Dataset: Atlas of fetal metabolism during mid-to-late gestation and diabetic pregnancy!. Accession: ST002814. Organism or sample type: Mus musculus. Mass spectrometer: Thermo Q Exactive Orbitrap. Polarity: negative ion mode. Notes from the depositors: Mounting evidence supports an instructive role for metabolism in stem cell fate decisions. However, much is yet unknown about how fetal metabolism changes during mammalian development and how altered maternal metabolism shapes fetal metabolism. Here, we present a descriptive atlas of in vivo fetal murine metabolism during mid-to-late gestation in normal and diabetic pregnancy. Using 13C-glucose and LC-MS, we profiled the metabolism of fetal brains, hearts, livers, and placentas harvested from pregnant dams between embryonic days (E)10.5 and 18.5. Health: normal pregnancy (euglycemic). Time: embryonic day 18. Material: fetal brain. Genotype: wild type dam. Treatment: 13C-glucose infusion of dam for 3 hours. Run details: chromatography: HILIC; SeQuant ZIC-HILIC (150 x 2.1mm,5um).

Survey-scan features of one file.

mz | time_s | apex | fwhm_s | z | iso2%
314.8938 | 631 | 2.3e4 | 17 | - | -
238.8898 | 631 | 2.1e4 | 14 | - | -
134.9140 | 631 | 2.0e4 | 17 | - | -
136.9506 | 631 | 1.9e4 | 17 | - | -
260.8812 | 631 | 1.6e4 | 20 | - | -
192.9080 | 631 | 1.5e4 | 14 | - | -
330.0279 | 631 | 1.5e4 | 14 | - | -
180.9409 | 631 | 1.5e4 | 14 | - | -
130.0401 | 631 | 9.5e3 | 28 | - | -
182.9548 | 634 | 7.2e4 | 259 | - | -
275.0156 | 634 | 4.8e4 | 28 | - | -
336.0138 | 634 | 3.8e4 | 21 | - | -
254.9893 | 634 | 3.5e4 | 17 | - | -
182.9294 | 634 | 2.3e4 | 81 | - | -
272.9998 | 634 | 2.0e4 | 17 | - | -
298.0442 | 634 | 1.7e4 | 23 | - | -
96.9504 | 634 | 1.5e4 | 14 | - | -
625.1820 | 634 | 1.5e4 | 21 | - | -
174.9066 | 634 | 1.3e4 | 14 | - | -
293.0431 | 638 | 2.5e4 | 14 | - | -
180.5198 | 638 | 1.5e4 | 21 | - | -
421.0726 | 638 | 1.3e4 | 14 | - | -
190.9867 | 641 | 6.4e4 | 10 | - | -
526.9062 | 641 | 4.6e4 | 24 | 1 | -
220.5028 | 641 | 3.8e4 | 17 | - | -
252.9582 | 641 | 3.6e4 | 17 | - | -
191.0883 | 641 | 2.8e4 | 31 | - | -
362.0483 | 641 | 2.7e4 | 24 | - | -
184.9508 | 641 | 2.4e4 | 169 | - | -
485.9792 | 641 | 2.0e4 | 21 | - | -
290.9658 | 641 | 2.0e4 | 17 | - | -
86.0308 | 641 | 1.9e4 | 21 | - | -
265.4655 | 641 | 1.5e4 | 21 | - | -
493.9424 | 641 | 1.5e4 | 14 | - | -
112.9973 | 641 | 1.4e4 | 188 | - | -
107.0483 | 641 | 1.2e4 | 104 | - | -
158.9229 | 641 | 1.1e4 | 17 | - | -
228.2031 | 641 | 9.2e3 | 31 | - | -
112.0102 | 645 | 1.8e5 | 24 | - | -
294.9913 | 645 | 1.3e5 | 24 | - | -
130.0208 | 645 | 1.2e5 | 21 | - | -
113.0135 | 645 | 9.8e4 | 24 | - | -
230.9978 | 645 | 9.4e4 | 24 | 1 | 25
463.9960 | 645 | 7.3e4 | 24 | - | -
176.0175 | 645 | 6.9e4 | 21 | - | -
94.9912 | 645 | 5.7e4 | 88 | - | -
295.9949 | 645 | 4.5e4 | 24 | - | -
296.9981 | 645 | 4.2e4 | 24 | - | -
372.9680 | 645 | 4.0e4 | 21 | - | -
463.9820 | 645 | 3.9e4 | 24 | - | -
293.9954 | 645 | 3.3e4 | 24 | - | -
607.0756 | 645 | 3.2e4 | 17 | 1 | -
114.0170 | 645 | 2.8e4 | 24 | - | -
310.9761 | 645 | 2.7e4 | 24 | - | -
520.9036 | 645 | 2.5e4 | 21 | - | -
214.9941 | 645 | 2.4e4 | 17 | - | -
234.9819 | 645 | 2.4e4 | 27 | - | -
213.9910 | 645 | 2.4e4 | 17 | - | -
177.0210 | 645 | 2.3e4 | 14 | - | -
88.0101 | 645 | 2.3e4 | 24 | - | -
624.8835 | 645 | 2.2e4 | 24 | - | -
539.9907 | 645 | 2.1e4 | 14 | - | -
561.9721 | 645 | 2.1e4 | 28 | - | -
602.9000 | 645 | 2.0e4 | 21 | - | -
298.0013 | 645 | 1.6e4 | 17 | - | -
473.4702 | 645 | 1.5e4 | 14 | - | -
323.0262 | 645 | 1.5e4 | 31 | - | -
371.9719 | 645 | 1.4e4 | 14 | - | -
522.9373 | 645 | 1.3e4 | 17 | - | -
214.9845 | 645 | 1.1e4 | 14 | - | -
403.9956 | 645 | 1.0e4 | 14 | - | -
190.9898 | 648 | 1.2e5 | 24 | - | -
366.0239 | 648 | 9.7e4 | 17 | - | -
191.0090 | 648 | 8.8e4 | 28 | - | -
191.0270 | 648 | 8.4e4 | 24 | - | -
604.0656 | 648 | 8.1e4 | 17 | 1 | -
212.9873 | 648 | 8.0e4 | 24 | - | -
182.9366 | 648 | 7.1e4 | 24 | - | -
212.9997 | 648 | 7.0e4 | 24 | - | -
191.0254 | 648 | 5.8e4 | 28 | - | -
192.9956 | 648 | 3.9e4 | 24 | - | -
191.9919 | 648 | 3.6e4 | 24 | - | -
191.0296 | 648 | 3.5e4 | 27 | - | -
191.0358 | 648 | 3.4e4 | 24 | - | -
606.0725 | 648 | 3.1e4 | 14 | - | -
192.0118 | 648 | 3.0e4 | 28 | - | -
252.9800 | 648 | 2.9e4 | 27 | - | -
215.0069 | 648 | 2.5e4 | 21 | - | -
300.9484 | 648 | 2.2e4 | 21 | - | -
610.0849 | 648 | 2.2e4 | 14 | - | -
214.0030 | 648 | 2.2e4 | 21 | - | -
192.0283 | 648 | 2.0e4 | 31 | - | -
182.5077 | 648 | 2.0e4 | 14 | - | -
310.9644 | 648 | 2.0e4 | 21 | - | -
191.0539 | 648 | 1.8e4 | 38 | - | -
246.9753 | 648 | 1.7e4 | 14 | - | -
191.0400 | 648 | 1.7e4 | 21 | - | -
308.9762 | 648 | 1.6e4 | 27 | - | -
217.0140 | 648 | 1.5e4 | 24 | - | -
332.9460 | 648 | 1.3e4 | 17 | - | -
332.9581 | 648 | 1.3e4 | 17 | - | -
129.9983 | 648 | 1.1e4 | 124 | - | -
330.0374 | 648 | 1.0e4 | 87 | - | -
262.0551 | 651 | 1.0e5 | 21 | 1 | -
182.9866 | 651 | 6.3e4 | 28 | - | -
191.0441 | 651 | 5.8e4 | 20 | - | -
191.0370 | 651 | 4.0e4 | 24 | - | -
191.0008 | 651 | 3.8e4 | 21 | - | -
182.9455 | 651 | 2.9e4 | 58 | - | -
182.9793 | 651 | 2.7e4 | 57 | - | -
94.9686 | 651 | 1.3e4 | 109 | - | -
154.9636 | 651 | 1.3e4 | 27 | - | -
350.0380 | 651 | 1.1e4 | 97 | - | -
296.1707 | 651 | 1.0e4 | 17 | - | -
205.0333 | 655 | 1.2e5 | 20 | - | -
404.1283 | 655 | 5.1e4 | 17 | - | -
180.9503 | 655 | 2.9e4 | 140 | - | -
182.9419 | 655 | 1.9e4 | 41 | - | -
193.0553 | 655 | 1.7e4 | 27 | - | -
220.8978 | 655 | 1.6e4 | 83 | - | -
134.9235 | 655 | 1.3e4 | 97 | - | -
151.0380 | 655 | 1.1e4 | 104 | - | -
404.0506 | 655 | 9.2e3 | 38 | - | -
175.0228 | 658 | 1.7e5 | 24 | 1 | -
345.0065 | 658 | 4.2e4 | 31 | - | -
341.9963 | 658 | 3.6e4 | 31 | - | -
152.9250 | 658 | 3.3e4 | 140 | - | -
244.0445 | 658 | 2.6e4 | 20 | - | -
238.9085 | 658 | 2.4e4 | 101 | - | -
184.9332 | 658 | 2.1e4 | 76 | - | -
342.9996 | 658 | 1.4e4 | 31 | - | -
458.9452 | 658 | 1.3e4 | 56 | - | -
285.1204 | 658 | 1.2e4 | 17 | - | -
237.0975 | 658 | 9.8e3 | 17 | - | -
254.8734 | 658 | 9.4e3 | 41 | - | -
481.9738 | 662 | 1.4e5 | 24 | 1 | -
249.1433 | 662 | 1.0e5 | 21 | - | -
251.4679 | 662 | 7.8e4 | 24 | 2 | -
128.0698 | 662 | 5.4e4 | 28 | - | -
503.9414 | 662 | 4.1e4 | 24 | - | -
525.0155 | 662 | 4.0e4 | 17 | - | -
187.1432 | 662 | 2.8e4 | 24 | - | -
264.9734 | 662 | 1.7e4 | 24 | - | -
428.0130 | 662 | 1.2e4 | 83 | - | -
525.9238 | 662 | 1.2e4 | 17 | - | -
201.9843 | 662 | 1.0e4 | 101 | - | -
234.9119 | 662 | 1.0e4 | 31 | - | -
221.1803 | 662 | 9.6e3 | 127 | - | -
503.9570 | 662 | 9.3e3 | 24 | - | -
118.9496 | 665 | 8.3e4 | 210 | - | -
189.1227 | 665 | 4.6e4 | 24 | - | -
338.0464 | 665 | 2.4e4 | 24 | - | -
286.0661 | 665 | 2.3e4 | 14 | - | -
260.4733 | 665 | 2.0e4 | 24 | - | -
326.0581 | 665 | 1.8e4 | 14 | - | -
204.0315 | 665 | 1.7e4 | 21 | - | -
402.0529 | 665 | 1.5e4 | 14 | - | -
211.1044 | 665 | 1.2e4 | 17 | - | -
99.0068 | 665 | 1.1e4 | 52 | - | -
304.0589 | 668 | 1.7e5 | 17 | - | -
230.5280 | 668 | 1.5e5 | 17 | 2 | -
370.0179 | 668 | 6.3e4 | 21 | - | -
484.0458 | 668 | 4.6e4 | 17 | 1 | -
248.0216 | 668 | 4.3e4 | 28 | - | -
231.5313 | 668 | 3.6e4 | 17 | - | -
131.0806 | 672 | 1.5e5 | 28 | - | -
422.0847 | 672 | 7.1e4 | 18 | - | -
189.0712 | 672 | 1.7e4 | 24 | - | -
161.0914 | 672 | 1.3e4 | 21 | - | -
171.0728 | 672 | 1.3e4 | 17 | - | -
251.0395 | 676 | 2.3e4 | 28 | - | -
305.0458 | 676 | 1.6e4 | 28 | - | -
167.9422 | 676 | 1.6e4 | 94 | - | -
116.9810 | 676 | 1.5e4 | 31 | - | -
386.0313 | 676 | 1.4e4 | 21 | - | -
161.0071 | 676 | 1.3e4 | 25 | - | -
158.9420 | 679 | 8.6e4 | 111 | - | -
432.1229 | 679 | 2.8e4 | 21 | - | -
196.9269 | 679 | 2.7e4 | 97 | - | -
260.8905 | 679 | 2.0e4 | 94 | - | -
174.9159 | 679 | 1.6e4 | 114 | - | -
242.8710 | 683 | 1.2e5 | 24 | - | -
236.8685 | 683 | 1.1e5 | 28 | - | -
162.8914 | 683 | 6.5e4 | 28 | - | -
160.8906 | 683 | 4.1e4 | 28 | - | -
159.8919 | 683 | 3.9e4 | 28 | - | -
156.8928 | 683 | 3.7e4 | 32 | - | -
192.9176 | 683 | 3.2e4 | 104 | - | -
164.8934 | 683 | 2.7e4 | 28 | - | -
320.9758 | 683 | 2.3e4 | 17 | - | -
328.0562 | 683 | 2.2e4 | 114 | - | -
158.8911 | 683 | 2.2e4 | 24 | - | -
314.8455 | 683 | 1.5e4 | 25 | - | -
320.8485 | 683 | 1.4e4 | 18 | - | -
262.8510 | 683 | 1.1e4 | 14 | - | -
242.1017 | 683 | 1.1e4 | 49 | - | -
145.0122 | 683 | 1.0e4 | 76 | - | -
237.8694 | 686 | 2.0e5 | 24 | - | -
234.8703 | 686 | 1.8e5 | 24 | - | -
239.8696 | 686 | 1.2e5 | 28 | - | -
318.8459 | 686 | 3.5e4 | 28 | - | -
316.8451 | 686 | 3.5e4 | 24 | - | -
315.8463 | 686 | 3.0e4 | 21 | - | -
161.8920 | 686 | 2.6e4 | 28 | - | -
312.8472 | 686 | 2.3e4 | 24 | - | -
317.8464 | 686 | 1.9e4 | 21 | - | -
241.8684 | 686 | 1.5e4 | 21 | - | -
235.8699 | 686 | 9.9e3 | 14 | - | -
302.0498 | 689 | 6.4e4 | 18 | - | -
224.9138 | 689 | 5.6e4 | 97 | - | -
404.1281 | 689 | 3.1e4 | 14 | - | -
411.0869 | 689 | 2.0e4 | 52 | - | -
182.9804 | 689 | 1.9e4 | 49 | - | -
254.9896 | 689 | 1.5e4 | 14 | - | -
208.9328 | 689 | 1.4e4 | 73 | - | -
360.9683 | 693 | 5.5e4 | 59 | - | -
168.9889 | 693 | 5.3e4 | 21 | - | -
382.9501 | 693 | 1.5e4 | 28 | - | -
173.0072 | 696 | 1.6e5 | 21 | - | -
237.0057 | 696 | 3.5e4 | 14 | - | -
601.0062 | 696 | 3.1e4 | 18 | - | -
582.0329 | 696 | 2.4e4 | 21 | 1 | -
187.1184 | 696 | 1.7e4 | 25 | - | -
585.0432 | 696 | 1.7e4 | 18 | - | -
123.9445 | 696 | 1.6e4 | 66 | - | -
622.9876 | 696 | 1.1e4 | 18 | - | -
106.0392 | 696 | 9.5e3 | 28 | - | -
497.0620 | 700 | 1.5e4 | 14 | - | -
214.9377 | 700 | 1.1e4 | 80 | - | -
521.9795 | 704 | 1.5e5 | 31 | 1 | -
543.9476 | 704 | 1.2e5 | 31 | 1 | 15
159.1119 | 704 | 1.0e5 | 25 | - | -
271.4711 | 704 | 4.6e4 | 35 | 2 | -
235.9518 | 704 | 3.3e4 | 80 | - | -
279.0709 | 704 | 3.0e4 | 25 | - | -
199.1043 | 704 | 2.4e4 | 21 | - | -
565.9285 | 704 | 2.0e4 | 28 | - | -
301.0527 | 704 | 1.4e4 | 21 | - | -
217.1024 | 704 | 1.4e4 | 21 | - | -
243.0944 | 704 | 1.2e4 | 14 | - | -
265.0763 | 704 | 1.2e4 | 17 | - | -
233.0801 | 704 | 1.1e4 | 17 | - | -
200.9400 | 704 | 1.1e4 | 104 | - | -
273.8893 | 707 | 2.0e4 | 49 | - | -
166.0756 | 707 | 1.0e4 | 121 | - | -
94.9819 | 707 | 9.6e3 | 42 | - | -
216.9327 | 710 | 1.1e4 | 32 | - | -
202.9410 | 710 | 9.3e3 | 45 | - | -
136.9601 | 714 | 4.7e4 | 210 | - | -
286.0113 | 714 | 3.6e4 | 104 | - | -
215.0454 | 714 | 1.4e4 | 83 | - | -
189.9566 | 714 | 1.1e4 | 59 | - | -
116.9300 | 714 | 1.1e4 | 35 | - | -
270.8868 | 714 | 1.1e4 | 35 | - | -
172.9152 | 714 | 9.1e3 | 66 | - | -
196.9014 | 717 | 7.1e4 | 45 | - | -
116.9401 | 717 | 2.9e4 | 45 | - | -
350.8581 | 717 | 2.3e4 | 42 | - | -
485.1954 | 717 | 2.1e4 | 21 | - | -
258.8900 | 717 | 1.9e4 | 90 | - | -
272.0169 | 717 | 1.8e4 | 70 | - | -
240.8880 | 717 | 1.4e4 | 94 | - | -
282.9044 | 717 | 1.4e4 | 76 | - | -
134.8926 | 717 | 1.3e4 | 41 | - | -
195.9116 | 717 | 1.2e4 | 45 | - | -
216.9139 | 717 | 9.4e3 | 73 | - | -
368.8681 | 717 | 9.2e3 | 18 | - | -
323.1437 | 721 | 1.3e5 | 28 | 1 | -
140.9761 | 721 | 6.4e4 | 90 | - | -
118.9249 | 721 | 6.3e4 | 45 | - | -
176.9402 | 721 | 4.7e4 | 94 | - | -
273.8813 | 721 | 4.3e4 | 49 | - | -
290.8919 | 721 | 3.3e4 | 42 | - | -
196.8931 | 721 | 2.5e4 | 55 | - | -
138.9085 | 721 | 2.4e4 | 38 | - | -
345.1253 | 721 | 2.3e4 | 24 | - | -
264.9066 | 721 | 2.2e4 | 87 | - | -
156.9191 | 721 | 2.1e4 | 38 | - | -
158.9740 | 721 | 1.9e4 | 73 | - | -
116.9310 | 721 | 1.8e4 | 35 | - | -
294.9021 | 721 | 1.6e4 | 87 | - | -
171.9582 | 721 | 1.3e4 | 87 | - | -
242.9120 | 721 | 1.3e4 | 77 | - | -
300.9010 | 721 | 9.2e3 | 45 | - | -
143.9136 | 724 | 1.7e5 | 55 | - | -
114.9321 | 724 | 1.1e5 | 45 | - | -
192.9095 | 724 | 9.1e4 | 48 | - | -
182.9362 | 724 | 8.0e4 | 57 | - | -
182.9866 | 724 | 6.8e4 | 50 | - | -
180.9562 | 724 | 6.3e4 | 66 | 1 | -
166.9554 | 724 | 4.5e4 | 111 | - | -
136.9476 | 724 | 4.2e4 | 140 | - | -
246.9281 | 724 | 3.3e4 | 70 | - | -
254.9174 | 724 | 3.1e4 | 63 | - | -
312.0093 | 724 | 2.3e4 | 70 | - | -
134.9711 | 724 | 1.9e4 | 94 | - | -
307.9931 | 724 | 1.9e4 | 97 | - | -
244.9040 | 724 | 1.8e4 | 77 | - | -
274.8788 | 724 | 1.7e4 | 45 | - | -
132.9823 | 724 | 1.4e4 | 83 | - | -
312.9004 | 724 | 1.4e4 | 70 | - | -
290.0148 | 724 | 1.4e4 | 63 | - | -
280.9028 | 724 | 1.3e4 | 56 | - | -
172.9748 | 724 | 1.2e4 | 53 | - | -
347.9853 | 724 | 1.1e4 | 83 | - | -
214.9319 | 724 | 1.0e4 | 38 | - | -
280.8713 | 724 | 9.7e3 | 63 | - | -
198.9222 | 724 | 9.6e3 | 53 | - | -
278.8885 | 724 | 9.2e3 | 59 | - | -
188.9374 | 728 | 9.4e4 | 90 | - | -
140.9636 | 728 | 9.1e4 | 90 | 1 | 15
156.9411 | 728 | 9.0e4 | 97 | - | -
184.9659 | 728 | 8.8e4 | 111 | - | -
250.0349 | 728 | 7.2e4 | 100 | - | -
228.9300 | 728 | 5.4e4 | 77 | - | -
222.9133 | 728 | 5.0e4 | 87 | - | -
250.9459 | 728 | 4.9e4 | 73 | - | -
172.9682 | 728 | 4.3e4 | 94 | - | -
204.9113 | 728 | 4.2e4 | 90 | - | -
206.9479 | 728 | 3.9e4 | 87 | - | -
138.9395 | 728 | 3.3e4 | 100 | - | -
290.0274 | 728 | 3.0e4 | 77 | - | -
268.0694 | 728 | 2.6e4 | 83 | - | -
220.9344 | 728 | 2.3e4 | 77 | - | -
298.9114 | 728 | 2.3e4 | 56 | - | -
316.8879 | 728 | 1.9e4 | 77 | - | -
194.9502 | 728 | 1.7e4 | 52 | - | -
144.9138 | 728 | 1.7e4 | 56 | - | -
116.9223 | 728 | 1.6e4 | 42 | - | -
148.9599 | 728 | 1.6e4 | 73 | - | -
314.8842 | 728 | 1.5e4 | 77 | - | -
187.9034 | 728 | 1.3e4 | 52 | - | -
206.9355 | 728 | 1.2e4 | 56 | - | -
165.9414 | 728 | 1.0e4 | 70 | - | -
141.9191 | 728 | 9.6e3 | 42 | - | -
152.9692 | 728 | 9.2e3 | 53 | - | -
122.9656 | 731 | 1.6e5 | 97 | - | -
206.0448 | 731 | 8.1e4 | 97 | - | -
276.9301 | 731 | 1.9e4 | 77 | - | -
320.8933 | 731 | 1.2e4 | 42 | - | -
197.9559 | 731 | 1.0e4 | 63 | - | -
354.8761 | 731 | 9.4e3 | 45 | - | -
173.9556 | 735 | 4.2e4 | 83 | - | -
328.9227 | 735 | 3.5e4 | 73 | - | -
174.9527 | 735 | 2.7e4 | 84 | - | -
258.9193 | 735 | 2.3e4 | 80 | - | -
176.8935 | 735 | 1.4e4 | 45 | - | -
194.9132 | 735 | 1.3e4 | 25 | - | -
313.1836 | 738 | 1.7e5 | 16 | - | -
182.9882 | 738 | 6.7e4 | 70 | - | -
154.9453 | 738 | 5.7e4 | 83 | - | -
287.0371 | 738 | 5.3e4 | 14 | - | -
291.0532 | 738 | 5.3e4 | 14 | - | -
285.0360 | 738 | 4.4e4 | 16 | - | -
243.0795 | 738 | 4.3e4 | 16 | - | -
232.9228 | 738 | 3.9e4 | 80 | - | -
241.0843 | 738 | 3.5e4 | 14 | - | -
99.9239 | 738 | 3.1e4 | 55 | - | -
309.0510 | 738 | 2.9e4 | 17 | - | -
265.0434 | 738 | 2.9e4 | 16 | - | -
269.0590 | 738 | 2.8e4 | 14 | - | -
334.1394 | 738 | 2.7e4 | 14 | - | -
343.0610 | 738 | 2.2e4 | 14 | - | -
170.0803 | 738 | 1.7e4 | 192 | - | -
205.0845 | 738 | 1.6e4 | 16 | - | -
336.8962 | 738 | 1.2e4 | 63 | - | -
269.0218 | 738 | 1.2e4 | 28 | - | -
154.9578 | 738 | 1.1e4 | 77 | - | -
265.0554 | 742 | 1.9e5 | 16 | - | -
170.9949 | 742 | 1.5e5 | 96 | - | -
115.9188 | 742 | 1.3e5 | 13 | - | -
203.0867 | 742 | 1.2e5 | 20 | - | -
94.9912 | 742 | 9.9e4 | 96 | - | -
245.0216 | 742 | 9.4e4 | 13 | - | -
229.0785 | 742 | 9.3e4 | 20 | - | -
219.0644 | 742 | 7.8e4 | 20 | - | -
331.1815 | 742 | 6.4e4 | 13 | - | -
251.0607 | 742 | 5.0e4 | 14 | - | -
356.1839 | 742 | 4.0e4 | 14 | - | -
269.0713 | 742 | 4.0e4 | 14 | - | -
351.1808 | 742 | 2.8e4 | 23 | - | -
212.0869 | 742 | 2.5e4 | 36 | - | -
188.0909 | 742 | 2.1e4 | 16 | - | -
116.9187 | 742 | 1.6e4 | 28 | - | -
138.9856 | 742 | 1.6e4 | 119 | - | -
173.0434 | 742 | 1.4e4 | 177 | - | -
260.1274 | 742 | 1.1e4 | 45 | - | -
462.0010 | 745 | 8.3e4 | 13 | - | -
553.1293 | 745 | 6.0e4 | 32 | - | -
510.1131 | 745 | 5.9e4 | 26 | 1 | 37
510.1282 | 745 | 5.7e4 | 23 | - | -
223.0861 | 745 | 4.5e4 | 36 | - | -
461.9863 | 745 | 4.1e4 | 36 | - | -
238.1067 | 745 | 3.9e4 | 329 | - | -
526.0917 | 745 | 3.5e4 | 26 | - | -
286.0553 | 745 | 2.8e4 | 13 | - | -
182.8961 | 745 | 2.5e4 | 26 | - | -
575.1102 | 745 | 2.4e4 | 29 | - | -
233.1011 | 745 | 2.0e4 | 408 | - | -
100.0385 | 745 | 1.6e4 | 379 | - | -
